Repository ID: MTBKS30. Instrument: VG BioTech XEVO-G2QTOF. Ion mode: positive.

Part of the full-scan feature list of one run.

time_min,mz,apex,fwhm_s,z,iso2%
0.95,276.117,4.3e2,1,-,-
0.96,175.107,1.1e3,2,1,-
0.96,128.106,1.1e3,1,-,-
0.96,505.182,6.7e2,1,-,-
0.96,128.043,5.6e2,1,-,-
0.96,219.099,5.3e2,2,-,-
0.96,137.079,5.1e2,2,-,-
0.96,652.248,4.6e2,1,-,-
0.96,160.107,7.1e2,1,-,-
0.96,210.076,4.5e2,2,-,-
0.96,448.167,4.3e2,1,-,-
0.96,154.085,1.3e3,2,-,-
0.96,230.159,9.8e2,2,-,-
0.96,158.118,7.7e2,3,-,-
0.96,217.120,7.4e2,1,-,-
0.96,157.012,7.3e2,2,-,-
0.96,351.060,6.3e2,1,-,-
0.96,723.191,5.3e2,2,-,-
0.96,272.115,4.3e2,1,-,-
0.96,783.224,6.5e2,1,-,-
0.96,128.034,5.7e2,1,-,-
0.96,384.086,5.1e2,3,-,-
0.96,353.084,4.3e2,2,-,-
0.96,215.139,1.1e3,3,-,-
0.96,183.067,4.8e2,1,-,-
0.97,351.069,1.2e3,5,1,-
0.97,496.202,8.3e2,2,-,-
0.97,275.992,6.6e2,1,-,-
0.97,146.044,5.4e2,3,-,-
0.97,271.085,5.2e2,2,-,-
0.97,102.055,5.0e2,1,-,-
0.97,279.041,9.4e2,1,-,-
0.97,275.127,7.2e2,1,-,-
0.97,351.077,6.9e2,1,-,-
0.97,476.165,6.1e2,1,-,-
0.97,101.059,5.6e2,2,-,-
0.97,278.123,4.6e2,1,-,-
0.97,723.207,4.5e2,2,-,-
0.97,343.110,4.3e2,1,-,-
0.97,307.098,1.3e3,1,-,-
0.97,396.036,8.5e2,2,-,-
0.97,225.017,6.6e2,1,-,-
0.97,544.137,1.2e3,2,-,-
0.97,160.094,1.0e3,1,-,-
0.97,189.044,1.0e3,1,-,-
0.97,160.111,6.6e2,1,-,-
0.97,143.084,5.6e2,1,-,-
0.97,163.063,9.6e2,1,-,-
0.97,738.147,5.6e2,1,-,-
0.97,202.144,5.3e2,1,-,-
0.97,367.097,4.8e2,2,-,-
0.98,441.088,4.8e2,2,-,-
0.98,220.120,5.9e2,1,-,-
0.98,168.053,5.3e2,1,-,-
0.98,163.060,1.3e3,2,-,-
0.98,115.039,8.4e2,2,-,-
0.98,128.071,5.6e2,3,-,-
0.98,251.644,4.3e2,1,-,-
0.99,72.081,6.8e2,3,-,-
0.99,256.130,5.8e2,2,-,-
0.99,189.040,1.2e3,13,-,-
0.99,133.145,4.3e2,1,-,-
0.99,279.047,9.2e2,2,-,-
0.99,490.177,8.4e2,1,1,-
0.99,157.014,8.2e2,1,-,-
0.99,228.047,7.7e2,1,-,-
0.99,645.167,7.9e2,3,-,-
0.99,441.103,7.0e2,2,-,-
0.99,361.053,5.4e2,3,-,-
0.99,172.098,5.0e2,2,-,-
0.99,275.993,4.4e2,1,-,-
1.00,194.139,1.1e3,2,-,-
1.00,405.005,4.7e2,1,-,-
1.00,344.091,8.7e2,3,-,-
1.00,664.111,7.7e2,2,1,-
1.00,158.116,5.2e2,1,-,-
1.00,343.116,5.1e2,2,-,-
1.00,545.131,5.1e2,1,-,-
1.01,405.011,6.3e2,1,-,-
1.01,277.979,5.1e2,1,-,-
1.01,544.151,4.3e2,1,-,-
1.01,335.069,8.2e2,2,-,-
1.01,198.149,7.4e2,2,-,-
1.01,174.115,5.5e2,1,-,-
1.01,308.091,5.0e2,0,-,-
1.02,332.130,6.7e2,2,-,-
1.02,147.079,4.9e2,2,-,-
1.02,133.143,5.9e2,1,-,-
1.02,163.062,5.8e2,6,-,-
1.02,337.084,9.0e2,1,-,-
1.02,460.188,4.9e2,1,1,-
1.03,325.109,7.9e2,2,-,-
1.03,307.094,5.7e2,1,-,-
1.03,143.034,5.6e2,4,-,-
1.03,275.993,5.8e2,1,-,-
1.03,277.035,8.8e2,1,-,-
1.04,337.090,8.7e2,1,-,-
1.04,405.009,6.7e2,1,-,-
1.04,396.035,4.6e2,3,-,-
1.04,277.030,7.8e2,1,-,-
1.04,163.058,5.3e2,3,-,-
1.04,228.050,4.5e2,1,-,-
1.05,321.962,4.5e2,1,-,-
1.05,382.087,8.8e2,2,-,-
1.05,206.103,7.8e2,4,-,-
1.08,230.989,4.8e2,1,-,-
1.08,277.035,5.8e2,2,-,-
1.08,188.091,5.4e2,3,-,-
1.08,160.100,4.4e2,1,-,-
1.09,161.045,4.9e2,1,-,-
1.10,115.040,6.3e2,5,-,-
1.10,321.962,9.0e2,2,-,-
1.10,277.031,6.7e2,1,-,-
1.10,379.974,4.7e2,1,-,-
1.10,322.972,7.2e2,4,-,-
1.11,277.034,6.6e2,1,-,-
1.11,251.139,6.1e2,4,-,-
1.12,405.010,6.9e2,3,-,-
1.12,143.033,5.1e2,3,-,-
1.12,172.096,4.4e2,4,-,-
1.12,231.969,4.4e2,4,-,-
1.12,89.023,6.6e2,3,-,-
1.12,115.039,5.6e2,5,-,-
1.13,188.092,7.6e2,4,-,-
1.13,277.032,5.3e2,1,-,-
1.13,263.016,1.0e3,3,-,-
1.13,405.007,5.5e2,1,-,-
1.14,380.976,4.8e2,2,-,-
1.14,379.967,1.4e3,4,1,-
1.15,174.040,4.4e2,1,-,-
1.16,405.011,5.1e2,2,-,-
1.17,111.007,1.1e3,1,-,-
1.17,115.037,4.9e2,2,-,-
1.17,263.014,7.3e2,2,-,-
1.18,381.082,6.3e2,3,1,-
1.18,72.081,5.7e2,2,-,-
1.18,394.989,5.4e2,1,-,-
1.19,391.987,4.7e2,1,-,-
1.20,174.076,1.1e3,4,-,-
1.20,128.071,5.0e2,3,-,-
1.21,187.940,4.3e2,3,-,-
1.21,394.983,6.1e2,3,-,-
1.21,291.952,1.2e3,7,-,-
1.21,394.989,7.2e2,3,-,-
1.22,124.039,1.3e3,3,-,-
1.23,130.022,6.0e2,5,-,-
1.23,256.081,1.1e3,3,1,-
1.23,438.978,9.5e2,4,-,-
1.23,381.083,4.5e2,1,-,-
1.24,381.077,6.1e2,2,-,-
1.24,146.118,8.5e2,3,-,-
1.24,204.088,5.0e2,1,-,-
1.24,187.940,4.5e2,2,-,-
1.25,189.040,5.6e2,6,-,-
1.25,438.981,9.8e2,2,-,-
1.25,148.058,5.2e2,0,-,-
1.25,146.092,8.5e2,2,-,-
1.26,381.082,5.5e2,3,-,-
1.26,438.988,5.1e2,1,-,-
1.27,204.086,4.7e2,2,-,-
1.28,291.957,6.2e2,1,-,-
1.28,394.994,5.2e2,1,-,-
1.29,307.097,1.1e3,1,-,-
1.29,337.090,9.3e2,1,-,-
1.29,335.978,5.4e2,4,-,-
1.29,438.977,5.6e2,0,-,-
1.29,115.039,4.3e2,1,-,-
1.29,307.095,1.2e3,1,-,-
1.29,160.060,9.2e2,3,-,-
1.30,128.106,6.7e2,1,-,-
1.30,128.108,5.8e2,1,-,-
1.31,337.085,5.1e2,2,-,-
1.31,230.990,5.0e2,1,-,-
1.31,220.119,4.4e2,2,-,-
1.31,219.134,6.3e2,1,-,-
1.32,219.133,5.6e2,1,-,-
1.33,230.990,7.0e2,1,-,-
1.34,181.054,4.7e2,1,-,-
1.34,150.058,6.3e2,4,-,-
1.34,141.959,5.1e2,5,-,-
1.35,188.128,5.0e2,1,-,-
1.35,182.081,1.4e3,4,-,-
1.35,394.988,6.7e2,4,-,-
1.36,130.022,5.4e2,2,-,-
1.36,335.074,6.3e2,4,-,-
1.36,344.134,1.4e3,4,-,-
1.36,277.031,4.7e2,2,-,-
1.38,335.075,5.9e2,1,-,-
1.38,308.093,5.3e2,1,-,-
1.38,291.949,8.8e2,1,-,-
1.39,204.030,4.3e2,1,-,-
1.39,172.101,5.2e2,1,-,-
1.40,438.979,7.9e2,6,-,-
1.40,308.090,6.9e2,3,-,-
1.40,344.133,4.5e2,1,-,-
1.40,438.975,1.1e3,2,-,-
1.41,438.991,5.3e2,2,-,-
1.42,181.053,1.0e3,3,-,-
1.43,394.986,8.6e2,3,-,-
1.43,172.097,1.0e3,7,-,-
1.44,187.941,4.4e2,3,-,-
1.44,230.990,1.4e3,4,-,-
1.44,291.952,1.2e3,6,-,-
1.44,204.030,5.3e2,1,-,-
1.45,138.060,4.6e2,2,-,-
1.45,407.029,4.4e2,2,-,-
1.46,391.994,4.7e2,1,-,-
1.47,241.156,5.3e2,1,-,-
1.47,394.989,1.2e3,1,-,-
1.47,193.034,4.8e2,1,-,-
1.48,130.022,9.8e2,7,-,-
1.48,144.102,5.6e2,3,-,-
1.48,407.030,5.1e2,1,-,-
1.49,188.093,6.2e2,1,-,-
1.49,251.137,4.7e2,1,-,-
1.49,193.033,4.6e2,1,-,-
1.49,391.991,5.3e2,1,1,-
1.50,391.987,4.9e2,3,-,-
1.50,193.036,5.2e2,1,1,-
1.50,182.080,4.8e2,2,-,-
1.51,140.006,7.1e2,8,-,-
1.51,291.952,1.4e3,8,-,-
1.51,148.061,7.3e2,8,-,-
1.51,407.033,5.1e2,3,-,-
1.52,215.017,4.6e2,2,-,-
1.52,439.979,4.5e2,1,-,-
1.52,193.034,4.3e2,3,-,-
1.53,251.140,7.6e2,2,-,-
1.53,212.007,5.0e2,3,-,-
1.54,182.082,7.7e2,5,1,-
1.55,394.981,7.9e2,1,-,-
1.55,230.987,6.4e2,3,-,-
1.57,148.063,4.8e2,1,-,-
1.57,291.955,7.4e2,2,-,-
1.57,394.989,5.2e2,2,-,-
1.60,160.108,1.3e3,6,-,-
1.60,188.092,7.3e2,4,-,-
1.61,269.148,7.1e2,4,-,-
1.61,291.953,6.4e2,2,-,-
1.62,241.155,9.1e2,6,-,-
1.62,344.089,6.4e2,1,-,-
1.62,437.968,6.4e2,2,-,-
1.63,147.028,5.8e2,1,-,-
1.63,346.131,4.3e2,1,-,-
1.64,190.073,4.4e2,1,-,-
1.64,344.091,6.9e2,1,-,-
1.65,241.157,9.5e2,1,-,-
1.67,344.089,8.8e2,2,-,-
1.68,291.951,7.0e2,3,-,-
1.68,201.953,6.4e2,1,-,-
1.69,141.958,9.4e2,8,-,-
1.69,138.090,4.5e2,1,-,-
1.70,344.083,4.4e2,1,-,-
1.71,251.646,4.6e2,1,-,-
1.72,190.070,4.8e2,3,-,-
1.72,190.072,5.1e2,1,-,-
1.73,277.070,4.8e2,2,-,-
1.74,190.070,4.5e2,1,-,-
1.74,278.125,5.6e2,1,-,-
1.74,501.268,5.4e2,1,-,-
1.75,333.139,7.2e2,1,-,-
1.75,277.068,8.8e2,2,-,-
1.75,202.144,6.3e2,2,-,-
1.77,186.955,4.3e2,2,-,-
1.77,269.153,4.6e2,1,-,-
1.77,198.148,1.1e3,4,-,-
1.77,127.038,4.9e2,3,-,-
1.77,101.023,8.9e2,3,-,-
1.79,136.075,8.7e2,3,1,-
1.79,403.671,6.7e2,1,-,-
1.80,176.090,6.5e2,4,-,-
1.80,307.081,6.7e2,2,-,-
1.81,406.206,5.0e2,2,-,-
1.81,242.628,5.1e2,1,-,-
1.81,251.645,5.0e2,1,-,-
1.81,142.049,6.6e2,3,-,-
1.81,309.196,4.7e2,1,-,-
1.81,242.159,4.9e2,1,-,-
1.82,269.148,6.5e2,4,-,-
1.82,170.044,1.3e3,5,-,-
1.82,242.153,4.7e2,1,-,-
1.82,174.122,5.8e2,2,-,-
1.83,176.090,4.5e2,2,-,-
1.83,163.038,1.4e3,7,-,-
1.84,352.141,5.4e2,2,-,-
1.85,309.202,4.7e2,2,-,-
1.85,309.196,5.0e2,1,-,-
1.85,322.106,4.6e2,1,-,-
1.85,146.061,6.4e2,1,-,-
1.85,206.099,4.7e2,1,-,-
1.86,322.101,4.8e2,2,-,-
1.86,197.078,4.8e2,1,-,-
1.86,139.002,4.7e2,3,-,-
1.87,146.059,8.7e2,3,-,-
1.87,188.126,5.0e2,1,-,-
1.87,212.092,4.7e2,1,-,-
1.87,242.155,4.4e2,2,-,-
1.87,258.142,4.3e2,1,-,-
1.87,268.101,4.6e2,1,-,-
1.88,212.091,7.1e2,3,-,-
1.88,167.071,4.5e2,4,-,-
1.89,188.129,5.7e2,2,-,-
1.89,133.104,9.1e2,4,-,-
1.90,270.152,1.0e3,3,-,-
1.90,242.159,4.9e2,3,-,-
1.90,188.127,4.7e2,2,-,-
1.90,186.074,4.4e2,1,-,-
1.90,322.097,5.2e2,1,-,-
1.91,259.075,4.7e2,1,-,-
1.92,152.056,8.5e2,3,-,-
1.92,125.064,5.4e2,3,-,-
1.92,415.096,5.0e2,1,-,-
1.92,364.233,4.5e2,1,-,-
1.92,305.169,7.0e2,3,1,-
1.92,346.109,4.2e2,1,-,-
1.92,171.064,1.0e3,2,-,-
1.92,308.197,7.8e2,2,-,-
1.92,305.173,6.6e2,1,-,-
1.93,256.154,4.7e2,2,-,-
1.93,165.055,6.2e2,1,-,-
1.93,230.158,5.4e2,2,-,-
1.93,346.116,5.0e2,1,-,-
1.93,476.118,6.5e2,1,-,-
1.93,181.049,5.0e2,2,-,-
1.94,139.039,5.0e2,2,-,-
1.94,129.021,4.5e2,0,-,-
1.94,211.060,7.0e2,2,-,-
1.94,325.145,5.0e2,1,-,-
1.95,476.123,8.3e2,1,-,-
1.95,249.123,7.7e2,5,-,-
1.95,474.104,5.1e2,2,-,-
1.95,125.065,4.7e2,2,-,-
1.96,346.113,1.3e3,3,-,-
1.96,130.966,5.9e2,10,-,-
1.96,476.123,9.3e2,1,-,-
1.96,186.077,4.5e2,2,-,-
1.97,265.156,9.7e2,1,-,-
1.97,306.040,8.8e2,3,-,-
1.97,145.049,9.4e2,9,-,-
1.97,146.060,9.0e2,3,-,-
1.97,181.051,4.6e2,1,-,-
1.97,188.089,4.3e2,1,-,-
1.97,163.060,6.0e2,3,-,-
1.97,253.129,1.3e3,3,-,-
1.97,127.038,7.9e2,3,-,-
1.98,129.102,5.1e2,2,-,-
1.98,258.145,1.1e3,3,-,-
1.98,265.153,7.2e2,2,-,-
1.98,283.166,5.0e2,3,-,-
1.98,85.029,4.7e2,2,-,-
1.98,138.091,6.1e2,1,-,-
1.98,298.188,6.0e2,2,-,-
1.98,302.087,7.7e2,3,-,-
1.99,606.240,1.1e3,4,1,-
1.99,415.100,9.5e2,3,-,-
1.99,137.060,7.9e2,3,-,-
1.99,476.124,6.1e2,2,-,-
1.99,198.081,6.3e2,3,-,-
1.99,127.042,5.0e2,1,-,-
2.00,138.092,5.6e2,1,-,-
2.00,597.226,5.0e2,3,1,-
2.00,204.086,8.3e2,1,-,-
2.00,259.074,7.9e2,2,-,-
2.00,146.164,4.4e2,1,-,-
2.00,165.055,8.9e2,3,-,-
2.00,198.084,5.7e2,1,-,-
2.00,256.154,4.6e2,2,-,-
2.01,291.082,8.6e2,1,-,-
2.01,253.125,4.4e2,1,1,-
2.01,137.057,6.2e2,1,-,-
2.01,302.082,4.8e2,1,-,-
2.01,294.150,4.5e2,0,-,-
2.01,129.016,4.4e2,1,-,-
2.01,420.214,4.3e2,1,-,-
2.01,544.239,8.5e2,2,1,-
2.01,249.121,6.0e2,1,-,-
2.02,211.060,8.4e2,3,-,-
2.02,254.161,7.6e2,2,1,-
2.02,309.203,5.1e2,1,-,-
2.02,186.956,4.9e2,4,-,-
2.02,176.089,4.3e2,2,-,-
2.02,222.096,9.0e2,3,-,-
2.03,468.154,5.3e2,3,-,-
2.03,432.227,4.7e2,1,-,-
2.03,455.659,4.3e2,2,-,-
2.03,544.250,4.2e2,1,-,-
2.03,420.221,9.7e2,3,1,-
2.03,146.165,4.7e2,3,-,-
2.04,253.128,6.6e2,1,-,-
2.04,153.078,4.7e2,2,-,-
2.04,306.097,7.3e2,1,-,-
2.04,291.084,6.9e2,2,-,-
2.04,456.156,4.5e2,0,-,-
2.05,603.221,4.9e2,1,-,-
2.05,253.126,8.5e2,1,-,-
2.05,127.039,6.3e2,3,-,-
2.05,306.040,5.8e2,1,-,-
2.05,163.060,4.8e2,4,-,-
2.05,209.092,1.2e3,4,-,-
2.05,353.136,6.9e2,1,-,-
